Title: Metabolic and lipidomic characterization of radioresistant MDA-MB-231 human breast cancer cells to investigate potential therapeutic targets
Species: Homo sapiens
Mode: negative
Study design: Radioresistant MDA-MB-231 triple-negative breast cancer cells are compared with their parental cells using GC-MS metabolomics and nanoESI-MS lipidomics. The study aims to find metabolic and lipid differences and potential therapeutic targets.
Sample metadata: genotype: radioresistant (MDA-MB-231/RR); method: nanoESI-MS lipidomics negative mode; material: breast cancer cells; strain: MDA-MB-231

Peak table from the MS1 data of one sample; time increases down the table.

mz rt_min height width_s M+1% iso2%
821.4 0.55 2.7e3 9 - -
747.7 0.56 6.6e3 1 - -
774.5 0.56 4.0e3 3 77 -
1064.7 0.56 3.5e3 3 - -
604.9 0.56 3.4e3 12 - -
598.4 0.56 2.8e3 3 - -
633.3 0.56 2.6e3 1 - -
533.7 0.56 2.6e3 1 - -
539.4 0.56 4.7e3 2 - -
583.3 0.56 6.1e3 3 - -
718.6 0.56 5.9e3 4 - -
607.6 0.56 5.2e3 2 - -
591.2 0.56 4.1e3 7 - -
1040.5 0.56 3.6e3 13 77 -
616.0 0.56 6.4e3 8 - -
614.1 0.56 5.3e3 9 - -
559.8 0.56 4.8e3 10 - -
633.0 0.56 4.6e3 8 - -
588.7 0.56 3.8e3 5 - -
551.2 0.56 3.8e3 3 - -
580.8 0.56 3.7e3 4 - -
812.5 0.56 2.4e3 2 - -
832.2 0.56 3.9e3 12 - -
630.1 0.56 3.3e3 5 - -
508.5 0.56 3.0e3 4 - -
820.5 0.56 2.8e3 7 - -
576.8 0.56 2.7e3 7 - -
883.5 0.56 2.6e3 2 - -
642.0 0.56 2.6e3 5 - -
595.0 0.57 4.1e3 3 - -
811.0 0.57 2.5e3 2 - -
615.4 0.57 4.3e3 4 - -
864.6 0.57 3.0e3 7 - -
1089.7 0.57 2.9e3 6 - -
596.2 0.57 5.7e3 7 - -
748.6 0.57 5.6e3 8 - -
592.1 0.57 4.7e3 3 - -
888.7 0.57 4.0e3 2 - -
1067.6 0.57 4.0e3 6 - -
605.9 0.57 3.4e3 5 - -
